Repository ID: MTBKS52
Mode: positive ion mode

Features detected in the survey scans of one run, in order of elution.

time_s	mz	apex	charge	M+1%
740	141.964	3.5e1	-	-
740	100.022	1.3e1	-	-
742	182.967	2.9e1	-	-
743	140.960	1.3e1	-	-
744	241.879	1.3e1	-	-
746	102.020	1.2e1	-	-
747	337.254	1.1e1	-	-
748	111.525	4.0e1	-	-
748	115.969	2.6e1	-	-
748	480.281	6.2e1	-	-
748	433.207	1.7e1	-	-
749	143.964	3.7e1	-	-
749	138.984	1.1e1	-	-
750	184.986	3.3e1	-	-
750	145.957	1.5e1	-	-
750	140.963	1.0e1	-	-
751	839.426	3.1e1	-	-
751	158.005	2.3e1	-	-
751	100.015	1.5e1	-	-
751	158.965	4.3e1	-	-
751	128.959	1.9e1	-	-
752	149.027	3.5e1	-	-
752	101.013	1.2e1	-	-
752	433.215	1.0e1	-	-
753	279.150	1.0e1	-	-
754	113.968	3.1e1	-	-
754	153.965	1.0e1	-	-
754	184.990	3.8e1	-	-
754	243.876	1.5e1	-	-
755	137.969	1.7e1	-	-
756	143.961	3.4e1	-	-
756	111.987	1.3e1	-	-
757	130.972	1.3e1	-	-
758	141.986	2.6e1	-	-
759	113.017	2.2e1	-	-
759	113.020	2.3e1	-	-
759	156.990	1.4e1	-	-
760	158.962	3.4e1	-	-
760	128.954	1.7e1	-	-
760	165.984	1.6e1	-	-
760	895.347	1.2e1	-	-
761	117.965	1.1e1	-	-
761	101.074	1.3e1	-	-
762	140.999	2.9e1	-	-
762	243.876	2.6e1	-	-
762	186.982	2.3e1	-	-
762	145.953	1.7e1	-	-
762	588.326	1.4e1	-	-
762	340.344	3.5e1	-	-
762	115.969	2.5e1	-	-
762	125.968	1.3e1	-	-
764	223.983	1.8e1	-	-
764	101.077	1.4e1	-	-
765	110.021	2.3e1	-	-
765	433.214	1.0e1	-	-
766	529.208	1.4e1	-	-
766	158.964	3.2e1	-	-
766	115.971	3.0e1	-	-
766	839.421	2.4e1	-	-
768	489.234	2.4e1	-	-
768	335.243	2.1e1	-	-
768	241.884	1.9e1	-	-
769	184.986	4.4e1	-	-
769	143.962	3.8e1	-	-
769	141.988	2.3e1	-	-
769	111.524	4.1e1	-	-
770	113.971	2.5e1	-	-
770	145.958	2.3e1	-	-
770	158.004	1.8e1	-	-
771	113.020	3.4e1	-	-
771	154.967	1.4e1	-	-
771	100.017	1.3e1	-	-
771	531.233	3.9e1	-	-
771	182.966	3.3e1	-	-
771	141.000	2.8e1	-	-
771	165.990	1.7e1	-	-
772	141.963	3.7e1	-	-
772	130.974	1.4e1	-	-
772	258.896	1.1e1	-	-
772	184.983	4.2e1	-	-
772	509.263	3.7e1	-	-
772	145.954	2.0e1	-	-
772	117.961	1.3e1	-	-
773	130.009	1.1e1	-	-
774	335.248	2.6e1	-	-
774	154.976	1.8e1	-	-
774	141.991	2.7e1	-	-
774	112.524	2.4e1	-	-
775	338.267	3.8e1	-	-
775	841.434	1.0e1	-	-
776	137.966	1.7e1	-	-
776	100.017	1.4e1	-	-
776	158.967	3.1e1	-	-
777	546.292	2.5e1	-	-
777	223.987	2.1e1	-	-
777	110.024	2.5e1	-	-
777	491.250	2.4e1	-	-
777	113.017	2.2e1	-	-
778	509.258	4.1e1	-	-
778	128.960	1.5e1	-	-
778	156.991	1.4e1	-	-
779	115.970	2.3e1	-	-
779	117.964	1.2e1	-	-
779	532.238	1.0e1	-	-
779	549.374	2.8e1	-	-
779	417.226	1.0e1	-	-
780	839.432	2.2e1	1	45
780	140.996	3.0e1	-	-
780	142.989	1.4e1	-	-
781	141.963	3.7e1	-	-
781	241.881	2.1e1	-	-
781	128.952	1.1e1	-	-
782	839.413	2.5e1	-	-
783	340.343	2.7e1	-	-
783	873.456	2.9e1	1	52
783	141.984	2.9e1	-	-
783	115.966	2.6e1	-	-
784	895.431	5.5e1	1	59
784	243.880	2.8e1	-	-
784	241.878	1.7e1	-	-
784	156.995	1.3e1	-	-
784	137.971	1.2e1	-	-
784	895.412	5.6e1	-	-
784	711.413	4.3e1	-	-
784	659.317	1.6e1	-	-
785	890.482	2.1e1	-	-
785	712.404	2.1e1	-	-
785	465.699	1.7e1	-	-
785	165.986	1.7e1	-	-
786	139.990	5.6e1	-	-
786	141.002	2.9e1	-	-
786	841.417	1.0e1	-	-
787	115.969	2.5e1	-	-
788	101.075	2.0e1	-	-
788	353.258	2.8e1	-	-
788	839.434	2.1e1	-	-
788	532.377	1.5e1	-	-
788	144.987	1.4e1	-	-
788	125.972	1.4e1	-	-
789	335.252	1.2e1	-	-
790	243.884	2.4e1	-	-
790	338.267	1.5e1	-	-
790	128.954	1.2e1	-	-
790	113.969	2.7e1	-	-
790	223.983	1.9e1	-	-
791	145.956	2.1e1	-	-
791	507.307	1.6e1	-	-
791	117.965	1.5e1	-	-
791	111.524	4.9e1	-	-
791	113.018	2.3e1	-	-
791	125.971	1.3e1	-	-
792	223.981	2.5e1	-	-
792	141.956	2.2e1	-	-
792	491.140	1.5e1	-	-
793	182.962	3.2e1	-	-
793	101.077	1.6e1	-	-
794	417.219	3.7e1	-	-
794	178.989	1.4e1	-	-
795	140.996	3.9e1	-	-
795	141.989	2.8e1	-	-
795	158.964	2.9e1	-	-
796	245.884	1.1e1	-	-
796	840.442	1.7e1	-	-
796	419.245	1.7e1	-	-
797	435.227	2.4e1	-	-
797	101.513	1.0e1	-	-
797	491.131	1.8e1	-	-
797	128.958	1.2e1	-	-
798	493.138	1.1e1	-	-
798	138.978	1.0e1	-	-
799	186.976	3.5e1	-	-
799	158.969	3.1e1	-	-
799	137.965	1.8e1	-	-
800	184.985	5.8e1	-	-
800	115.972	2.6e1	-	-
800	156.991	1.2e1	-	-
801	110.023	2.3e1	-	-
801	284.902	1.4e1	-	-
803	353.253	4.8e1	-	-
803	117.963	1.4e1	-	-
804	154.970	1.6e1	-	-
805	156.995	1.4e1	-	-
805	115.968	2.2e1	-	-
805	158.961	1.9e1	-	-
805	336.318	1.4e1	-	-
805	245.881	1.4e1	-	-
805	510.264	1.1e1	-	-
806	101.077	2.2e1	-	-
806	113.971	2.2e1	-	-
807	128.956	1.4e1	-	-
807	145.957	1.7e1	-	-
807	156.990	1.3e1	-	-
808	509.260	3.0e1	-	-
808	243.883	2.8e1	-	-
808	313.254	2.2e1	-	-
809	100.017	1.9e1	-	-
809	111.121	1.2e1	-	-
810	337.256	4.7e1	-	-
810	186.978	3.3e1	-	-
810	223.984	2.2e1	-	-
